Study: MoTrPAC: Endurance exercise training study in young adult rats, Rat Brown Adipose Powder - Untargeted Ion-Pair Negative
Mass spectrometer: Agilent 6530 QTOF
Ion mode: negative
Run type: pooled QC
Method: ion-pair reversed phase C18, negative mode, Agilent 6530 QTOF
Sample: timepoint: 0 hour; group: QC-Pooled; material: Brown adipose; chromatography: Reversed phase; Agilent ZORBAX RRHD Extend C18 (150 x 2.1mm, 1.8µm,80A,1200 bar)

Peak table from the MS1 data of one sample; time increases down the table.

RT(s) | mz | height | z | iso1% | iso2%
513 | 888.633 | 3.0e3 | 2 | 68 | -
513 | 885.624 | 2.9e3 | 2 | 64 | -
513 | 63.455 | 2.8e3 | - | - | -
513 | 1076.174 | 2.7e3 | - | - | -
513 | 61.697 | 2.6e3 | - | - | -
513 | 61.064 | 2.1e3 | - | - | -
513 | 1081.643 | 2.1e3 | 2 | 77 | -
514 | 459.196 | 4.6e3 | - | - | -
514 | 730.119 | 4.6e3 | - | - | -
514 | 1073.155 | 4.1e3 | 2 | 79 | -
514 | 211.002 | 3.5e3 | - | - | -
514 | 464.973 | 3.3e3 | - | - | -
514 | 316.074 | 3.1e3 | - | - | -
514 | 666.108 | 3.0e3 | - | - | -
514 | 672.123 | 2.8e3 | - | - | -
514 | 146.083 | 2.8e3 | - | - | -
514 | 896.618 | 2.7e3 | 2 | 82 | -
514 | 376.093 | 2.4e3 | - | - | -
514 | 1162.089 | 2.3e3 | - | - | -
514 | 729.113 | 2.3e3 | - | - | -
514 | 663.137 | 2.1e3 | - | - | -
515 | 672.169 | 6.5e3 | - | - | -
515 | 1163.104 | 4.8e3 | - | - | -
515 | 737.083 | 4.6e3 | 1 | 26 | -
515 | 815.027 | 4.2e3 | - | - | -
515 | 507.020 | 3.9e3 | - | - | -
515 | 433.038 | 3.1e3 | - | - | -
515 | 900.125 | 2.4e3 | - | - | -
515 | 132.924 | 2.1e3 | - | - | -
516 | 513.037 | 6.3e3 | 1 | 22 | -
516 | 510.061 | 5.8e3 | 1 | 31 | -
516 | 1169.123 | 4.8e3 | 1 | 50 | -
516 | 450.041 | 4.7e3 | 1 | 26 | -
516 | 526.028 | 4.2e3 | - | - | -
516 | 816.043 | 3.2e3 | 1 | 39 | -
516 | 453.016 | 2.6e3 | - | - | -
516 | 529.004 | 2.4e3 | - | - | -
517 | 885.055 | 4.7e3 | 1 | 32 | -
517 | 532.043 | 2.2e3 | - | - | -
518 | 516.011 | 1.1e4 | 1 | 20 | -
518 | 879.039 | 3.3e3 | - | - | -
518 | 535.019 | 2.7e3 | - | - | -
518 | 594.972 | 2.5e3 | - | - | -
519 | 606.086 | 4.1e3 | - | - | -
519 | 1011.310 | 2.6e3 | 1 | 44 | -
520 | 161.914 | 4.0e3 | - | - | -
520 | 600.989 | 3.8e3 | - | - | -
521 | 381.009 | 2.6e3 | - | - | -
521 | 855.226 | 2.3e3 | 1 | 44 | -
521 | 141.017 | 2.1e3 | - | - | -
522 | 786.197 | 4.1e3 | 1 | 29 | -
527 | 219.978 | 3.4e3 | - | - | -
527 | 379.049 | 2.1e3 | 1 | 25 | -
530 | 124.984 | 2.7e3 | - | - | -
533 | 222.952 | 2.1e3 | - | - | -
535 | 280.159 | 3.0e3 | - | - | -
537 | 225.926 | 3.8e3 | - | - | -
538 | 328.045 | 8.8e3 | - | - | -
538 | 956.181 | 2.1e3 | 1 | 56 | -
540 | 602.090 | 8.6e3 | 1 | 28 | 20
540 | 582.190 | 5.5e3 | 1 | 26 | -
540 | 245.035 | 2.1e3 | - | - | -
541 | 980.188 | 5.7e3 | 1 | 44 | 26
541 | 671.076 | 2.6e3 | - | - | -
541 | 1002.171 | 2.2e3 | - | - | -
541 | 941.200 | 2.2e3 | - | - | -
542 | 740.088 | 3.6e3 | - | - | -
542 | 457.053 | 2.6e3 | - | - | -
542 | 668.067 | 2.6e3 | - | - | -
543 | 711.070 | 1.0e4 | 1 | 45 | -
543 | 1069.204 | 4.0e3 | 1 | 44 | 30
543 | 718.149 | 3.8e3 | 1 | 43 | 29
543 | 652.171 | 3.4e3 | 1 | 37 | 23
543 | 482.102 | 2.3e3 | - | - | -
544 | 412.105 | 2.2e3 | - | - | -
544 | 844.359 | 2.1e3 | 1 | 55 | -
545 | 667.065 | 6.1e3 | - | - | -
545 | 669.063 | 3.0e3 | 1 | 36 | -
545 | 734.067 | 2.6e3 | - | - | -
545 | 305.070 | 2.3e3 | - | - | -
546 | 779.218 | 5.0e3 | 1 | 35 | -
547 | 576.105 | 5.4e3 | 1 | 29 | -
547 | 1166.274 | 5.1e3 | 1 | 46 | 39
547 | 395.089 | 3.9e3 | - | - | -
547 | 826.110 | 3.1e3 | 1 | 31 | -
547 | 1188.256 | 3.1e3 | 1 | 64 | 46
547 | 817.163 | 2.2e3 | 1 | 49 | -
549 | 146.966 | 1.0e4 | - | - | -
549 | 201.997 | 2.6e3 | - | - | -
549 | 625.159 | 2.5e3 | - | - | -
549 | 223.980 | 2.2e3 | - | - | -
549 | 716.175 | 2.1e3 | - | - | -
550 | 117.020 | 8.8e3 | - | - | -
550 | 272.994 | 2.8e3 | - | - | -
550 | 525.036 | 2.3e3 | - | - | -
550 | 214.988 | 2.3e3 | - | - | -
551 | 194.049 | 4.5e3 | - | - | -
551 | 338.066 | 4.0e3 | - | - | -
551 | 391.049 | 3.8e3 | - | - | -
551 | 435.054 | 2.8e3 | - | - | -
552 | 1033.215 | 6.1e3 | 1 | 45 | -
552 | 776.132 | 4.7e3 | 1 | 24 | -
552 | 350.037 | 4.5e3 | - | - | -
552 | 987.167 | 4.5e3 | 1 | 28 | -
552 | 1009.147 | 3.2e3 | - | - | -
552 | 1198.201 | 3.1e3 | - | - | -
552 | 516.115 | 2.4e3 | - | - | -
553 | 565.097 | 3.1e3 | - | - | -
553 | 979.162 | 2.7e3 | 1 | 67 | -
553 | 536.069 | 2.1e3 | - | - | -
554 | 629.134 | 1.1e4 | 1 | 25 | 9
554 | 1170.680 | 9.9e3 | 1 | 29 | -
554 | 959.644 | 9.7e3 | 1 | 25 | -
554 | 1054.674 | 9.4e3 | - | - | -
554 | 1065.163 | 9.2e3 | 1 | 32 | -
554 | 176.936 | 8.5e3 | - | - | -
554 | 1036.160 | 8.5e3 | 1 | 26 | 11
554 | 192.018 | 8.1e3 | - | - | -
554 | 949.156 | 7.9e3 | - | - | -
554 | 403.054 | 7.2e3 | - | - | -
554 | 1171.181 | 6.4e3 | 1 | 30 | -
554 | 881.084 | 6.3e3 | 1 | 32 | 17
554 | 311.977 | 6.1e3 | - | - | -
554 | 1092.119 | 6.0e3 | 1 | 35 | 20
554 | 1065.664 | 5.8e3 | 1 | 18 | -
554 | 523.013 | 5.1e3 | - | - | -
554 | 960.147 | 4.8e3 | - | - | -
554 | 970.635 | 4.7e3 | 2 | 65 | -
554 | 854.127 | 4.4e3 | - | - | -
554 | 670.049 | 4.3e3 | - | - | -
554 | 1114.103 | 3.5e3 | 1 | 33 | -
554 | 309.954 | 3.3e3 | - | - | -
554 | 519.041 | 3.1e3 | - | - | -
554 | 120.981 | 3.1e3 | - | - | -
554 | 1076.656 | 2.2e3 | - | - | -
554 | 459.013 | 2.2e3 | - | - | -
554 | 1192.664 | 2.1e3 | 2 | 76 | -
554 | 198.918 | 2.1e3 | - | - | -
555 | 557.092 | 6.1e3 | - | - | -
555 | 768.128 | 4.9e3 | 1 | 28 | -
555 | 1181.672 | 4.7e3 | 2 | 71 | -
555 | 923.105 | 3.6e3 | 1 | 37 | -
556 | 676.064 | 8.0e3 | 1 | 23 | -
556 | 181.947 | 4.8e3 | - | - | -
556 | 1120.117 | 3.7e3 | 1 | 42 | -
556 | 718.146 | 3.3e3 | 1 | 35 | -
556 | 903.066 | 3.3e3 | - | - | -
556 | 528.023 | 3.0e3 | - | - | -
556 | 506.043 | 2.6e3 | - | - | -
557 | 163.937 | 4.5e3 | - | - | -
557 | 909.081 | 3.8e3 | - | - | -
557 | 232.011 | 3.7e3 | - | - | -
557 | 295.006 | 3.3e3 | - | - | -
557 | 761.041 | 2.7e3 | - | - | -
557 | 818.091 | 2.6e3 | - | - | -
558 | 396.020 | 9.2e3 | 1 | 15 | -
558 | 1035.210 | 7.5e3 | - | - | -
558 | 1057.190 | 5.5e3 | - | - | -
558 | 189.031 | 4.4e3 | - | - | -
558 | 124.984 | 4.2e3 | - | - | -
558 | 879.047 | 3.8e3 | - | - | -
558 | 857.065 | 3.6e3 | 1 | 40 | 40
558 | 145.041 | 3.2e3 | - | - | -
558 | 1079.171 | 3.1e3 | - | - | -
558 | 381.008 | 2.2e3 | - | - | -
558 | 417.076 | 2.1e3 | - | - | -
559 | 646.029 | 1.0e4 | - | - | -
559 | 846.157 | 7.8e3 | - | - | -
559 | 635.122 | 4.6e3 | 1 | 28 | -
559 | 420.022 | 4.0e3 | - | - | -
559 | 1140.179 | 3.5e3 | 1 | 59 | -
559 | 668.012 | 3.4e3 | - | - | -
559 | 902.183 | 2.4e3 | 1 | 38 | -
559 | 322.044 | 2.1e3 | - | - | -
559 | 951.124 | 2.1e3 | - | - | -
560 | 698.116 | 8.5e3 | 1 | 27 | -
560 | 815.105 | 6.7e3 | 1 | 29 | -
560 | 837.088 | 4.8e3 | 1 | 28 | -
560 | 385.092 | 4.6e3 | - | - | -
560 | 456.977 | 2.3e3 | - | - | -
560 | 1049.138 | 2.2e3 | 1 | 79 | -
561 | 744.107 | 6.6e3 | 1 | 38 | -
561 | 458.102 | 5.3e3 | 1 | 25 | -
561 | 622.069 | 5.2e3 | 1 | 26 | -
561 | 626.053 | 3.5e3 | 1 | 44 | -
561 | 422.038 | 3.4e3 | - | - | -
561 | 689.048 | 3.0e3 | - | - | -
561 | 497.021 | 2.9e3 | - | - | -
562 | 587.030 | 9.0e3 | - | - | -
562 | 133.015 | 8.1e3 | - | - | -
562 | 809.102 | 5.1e3 | 1 | 42 | -
562 | 423.040 | 3.4e3 | - | - | -
562 | 911.133 | 3.4e3 | 1 | 40 | -
562 | 1042.078 | 3.1e3 | - | - | -
562 | 798.064 | 2.6e3 | - | - | -
562 | 767.144 | 2.6e3 | - | - | -
563 | 839.094 | 8.0e3 | 1 | 41 | -
563 | 289.018 | 6.6e3 | - | - | -
563 | 1194.112 | 6.3e3 | 1 | 44 | -
563 | 861.076 | 3.1e3 | - | - | -
564 | 713.034 | 1.1e4 | 1 | 21 | -
564 | 691.052 | 7.1e3 | - | - | -
564 | 706.000 | 4.1e3 | - | - | -
564 | 785.100 | 2.8e3 | 1 | 31 | -
564 | 798.013 | 2.8e3 | - | - | -
564 | 953.137 | 2.4e3 | - | - | -
565 | 678.097 | 1.1e4 | 1 | 34 | 10
565 | 707.016 | 4.4e3 | 1 | 30 | -
565 | 720.116 | 4.1e3 | - | - | -
565 | 704.043 | 3.5e3 | - | - | -
565 | 710.059 | 2.7e3 | - | - | -
566 | 769.143 | 4.4e3 | 1 | 39 | 34
566 | 853.088 | 3.7e3 | 1 | 35 | 26
566 | 748.121 | 3.3e3 | - | - | -
566 | 923.118 | 2.7e3 | - | - | -
566 | 866.089 | 2.1e3 | - | - | -
567 | 1015.097 | 8.0e3 | 1 | 40 | -
567 | 706.092 | 7.8e3 | 1 | 51 | 16
567 | 224.023 | 7.0e3 | - | - | -
567 | 316.035 | 5.3e3 | - | - | -
567 | 752.075 | 4.3e3 | 1 | 52 | -
567 | 541.058 | 4.2e3 | - | - | -
567 | 535.038 | 4.2e3 | - | - | -
567 | 692.078 | 4.1e3 | - | - | -
567 | 124.008 | 3.5e3 | - | - | -
567 | 453.076 | 3.1e3 | 1 | 47 | -
567 | 1037.082 | 2.6e3 | - | - | -
567 | 523.116 | 2.4e3 | - | - | -
568 | 408.016 | 8.9e3 | - | - | -
568 | 782.144 | 7.9e3 | 1 | 35 | 10
568 | 503.058 | 7.6e3 | - | - | -
568 | 728.074 | 5.0e3 | 1 | 37 | -
568 | 548.086 | 4.8e3 | 1 | 26 | -
568 | 259.017 | 4.3e3 | - | - | -
568 | 773.078 | 3.4e3 | - | - | -
568 | 843.106 | 3.3e3 | 1 | 42 | -
568 | 421.024 | 3.2e3 | 1 | 21 | -
568 | 254.035 | 2.7e3 | - | - | -
568 | 393.038 | 2.5e3 | - | - | -
568 | 1093.133 | 2.2e3 | 1 | 77 | -
569 | 174.041 | 4.6e3 | - | - | -
570 | 736.100 | 3.8e3 | - | - | -
570 | 434.037 | 2.3e3 | - | - | -
571 | 370.039 | 5.7e3 | - | - | -
571 | 254.991 | 3.4e3 | - | - | -
571 | 645.098 | 2.5e3 | 1 | 34 | -
571 | 339.969 | 2.3e3 | - | - | -
571 | 686.121 | 2.1e3 | - | - | -
572 | 668.113 | 1.0e4 | 1 | 40 | 12
572 | 388.064 | 7.3e3 | 1 | 28 | -
572 | 698.121 | 4.3e3 | 1 | 39 | -
572 | 324.051 | 4.0e3 | - | - | -
572 | 957.161 | 3.7e3 | 1 | 48 | -
572 | 510.991 | 3.2e3 | - | - | -
572 | 505.000 | 2.3e3 | - | - | -
573 | 124.984 | 3.7e3 | - | - | -
573 | 217.003 | 3.7e3 | - | - | -
573 | 673.051 | 3.2e3 | - | - | -
573 | 489.036 | 2.9e3 | - | - | -
573 | 356.024 | 2.4e3 | - | - | -
573 | 368.023 | 2.1e3 | - | - | -
574 | 746.086 | 9.2e3 | 1 | 31 | 12
574 | 468.093 | 7.3e3 | 1 | 31 | 26
574 | 275.002 | 3.8e3 | - | - | -
574 | 693.107 | 2.9e3 | - | - | -
575 | 600.086 | 7.6e3 | 1 | 20 | -
575 | 728.134 | 7.2e3 | 1 | 31 | -
575 | 632.101 | 3.7e3 | - | - | -
575 | 286.034 | 3.2e3 | - | - | -
575 | 283.025 | 3.0e3 | - | - | -
575 | 633.125 | 2.4e3 | - | - | -
575 | 766.110 | 2.1e3 | - | - | -
576 | 766.058 | 2.8e3 | 1 | 39 | -
576 | 405.151 | 2.5e3 | - | - | -
576 | 314.018 | 2.3e3 | - | - | -
577 | 396.054 | 1.1e4 | 1 | 18 | 19
577 | 666.142 | 7.1e3 | 1 | 24 | -
577 | 402.011 | 5.4e3 | - | - | -
577 | 306.076 | 2.4e3 | - | - | -
577 | 488.210 | 2.2e3 | - | - | -
578 | 453.004 | 7.9e3 | - | - | -
578 | 324.979 | 6.3e3 | - | - | -
578 | 889.080 | 5.8e3 | - | - | -
578 | 432.148 | 4.9e3 | - | - | -
578 | 870.125 | 3.9e3 | 1 | 32 | -
578 | 897.163 | 3.7e3 | 1 | 57 | -
578 | 749.189 | 3.2e3 | 1 | 36 | -
578 | 536.210 | 2.8e3 | - | - | -
578 | 326.193 | 2.8e3 | - | - | -
578 | 409.955 | 2.5e3 | - | - | -
578 | 606.999 | 2.5e3 | - | - | -
578 | 700.059 | 2.4e3 | - | - | -
578 | 815.103 | 2.2e3 | 1 | 57 | -
578 | 253.014 | 2.2e3 | - | - | -
579 | 643.041 | 8.4e3 | 1 | 31 | -
579 | 580.046 | 7.2e3 | - | - | -
579 | 862.070 | 7.1e3 | 1 | 32 | -
579 | 911.061 | 4.1e3 | - | - | -
579 | 1144.145 | 3.9e3 | - | - | -
579 | 884.050 | 3.6e3 | - | - | -
579 | 574.060 | 3.1e3 | 1 | 22 | -
579 | 1166.125 | 2.8e3 | 1 | 42 | -
579 | 814.184 | 2.6e3 | - | - | -
579 | 692.035 | 2.5e3 | - | - | -
579 | 1117.136 | 2.3e3 | - | - | -
579 | 450.999 | 2.3e3 | - | - | -
580 | 719.089 | 5.0e3 | - | - | -
580 | 720.105 | 3.3e3 | 1 | 43 | -
580 | 746.021 | 3.1e3 | - | - | -
580 | 382.100 | 2.8e3 | - | - | -
580 | 1171.153 | 2.4e3 | 1 | 37 | -
581 | 1001.090 | 5.2e3 | 1 | 34 | -
581 | 1028.099 | 5.1e3 | 1 | 46 | -
581 | 1139.129 | 4.3e3 | 1 | 41 | -
581 | 687.050 | 3.8e3 | 1 | 38 | -
581 | 590.091 | 3.5e3 | 1 | 31 | -
581 | 1023.073 | 2.7e3 | - | - | -
581 | 1161.107 | 2.7e3 | 1 | 33 | -
581 | 724.079 | 2.5e3 | 1 | 46 | -
582 | 885.042 | 8.3e3 | 1 | 28 | -
582 | 526.994 | 8.0e3 | 1 | 15 | -
582 | 322.001 | 5.1e3 | - | - | -
582 | 902.105 | 4.6e3 | 1 | 32 | -
582 | 907.024 | 4.5e3 | 1 | 34 | -
582 | 908.123 | 4.2e3 | 1 | 39 | -
582 | 548.976 | 3.4e3 | - | - | -
582 | 1121.118 | 2.4e3 | - | - | -
583 | 846.020 | 7.5e3 | - | - | -
583 | 166.976 | 5.2e3 | - | - | -
583 | 682.127 | 5.0e3 | 1 | 30 | -
583 | 463.999 | 4.4e3 | - | - | -
583 | 487.973 | 4.2e3 | - | - | -
583 | 700.078 | 3.3e3 | 1 | 30 | -
584 | 806.997 | 3.6e3 | - | - | -
584 | 306.051 | 3.4e3 | - | - | -
584 | 424.978 | 2.9e3 | - | - | -
584 | 628.009 | 2.7e3 | - | - | -
584 | 380.023 | 2.3e3 | - | - | -
584 | 78.960 | 2.2e3 | - | - | -
585 | 184.986 | 9.4e3 | - | - | -
585 | 470.002 | 7.3e3 | - | - | -
585 | 59.015 | 6.3e3 | - | - | -
585 | 659.112 | 5.7e3 | 1 | 29 | -
585 | 411.996 | 5.1e3 | - | - | -
585 | 660.997 | 4.9e3 | - | - | -
585 | 621.976 | 4.4e3 | - | - | -
585 | 370.980 | 3.7e3 | - | - | -
585 | 473.031 | 3.0e3 | - | - | -
585 | 161.914 | 2.8e3 | - | - | -
585 | 369.276 | 2.7e3 | 1 | 29 | -
585 | 627.086 | 2.3e3 | - | - | -
585 | 503.048 | 2.3e3 | - | - | -
586 | 79.958 | 7.5e3 | - | - | -
586 | 633.955 | 4.7e3 | - | - | -
586 | 535.987 | 4.7e3 | - | - | -
586 | 351.974 | 4.1e3 | - | - | -
586 | 928.061 | 3.9e3 | 1 | 31 | -
586 | 1158.046 | 3.7e3 | - | - | -
586 | 827.045 | 2.9e3 | 1 | 29 | -
586 | 1185.093 | 2.9e3 | - | - | -
586 | 808.138 | 2.7e3 | - | - | -
586 | 557.970 | 2.5e3 | - | - | -
586 | 1146.070 | 2.3e3 | - | - | -
587 | 764.051 | 3.9e3 | - | - | -
588 | 620.021 | 1.1e4 | - | - | -
588 | 1037.034 | 8.9e3 | 1 | 36 | -
588 | 315.941 | 7.2e3 | - | - | -
588 | 293.960 | 7.1e3 | - | - | -
588 | 862.018 | 4.6e3 | - | - | -
588 | 539.985 | 4.5e3 | - | - | -
588 | 1156.983 | 4.4e3 | - | - | -
588 | 435.891 | 4.2e3 | - | - | -
589 | 959.985 | 9.9e3 | - | - | -
589 | 1057.952 | 9.8e3 | 1 | 25 | 23
589 | 336.858 | 4.6e3 | - | - | -
589 | 940.003 | 4.3e3 | - | - | -
589 | 961.983 | 2.7e3 | 1 | 23 | -
589 | 1177.902 | 2.5e3 | - | - | -
589 | 670.048 | 2.4e3 | - | - | -
590 | 216.909 | 6.9e3 | - | - | -
590 | 434.826 | 3.1e3 | - | - | -
590 | 456.808 | 2.5e3 | - | - | -
591 | 341.048 | 5.3e3 | - | - | -
591 | 88.989 | 2.3e3 | - | - | -
591 | 556.906 | 2.2e3 | - | - | -
592 | 664.118 | 7.9e3 | 1 | 26 | -
592 | 436.957 | 5.3e3 | - | - | -
592 | 458.939 | 4.1e3 | - | - | -
592 | 461.048 | 4.0e3 | - | - | -
592 | 696.142 | 2.3e3 | - | - | -
593 | 545.972 | 1.0e4 | - | - | -
593 | 194.928 | 7.6e3 | - | - | -
593 | 885.969 | 5.9e3 | - | - | -
593 | 540.055 | 4.3e3 | - | - | -
593 | 700.964 | 3.3e3 | - | - | -
593 | 370.970 | 2.2e3 | - | - | -
593 | 863.986 | 2.1e3 | - | - | -
593 | 907.951 | 2.1e3 | - | - | -
594 | 973.002 | 9.8e3 | 1 | 23 | -
594 | 700.034 | 6.1e3 | 1 | 25 | 13
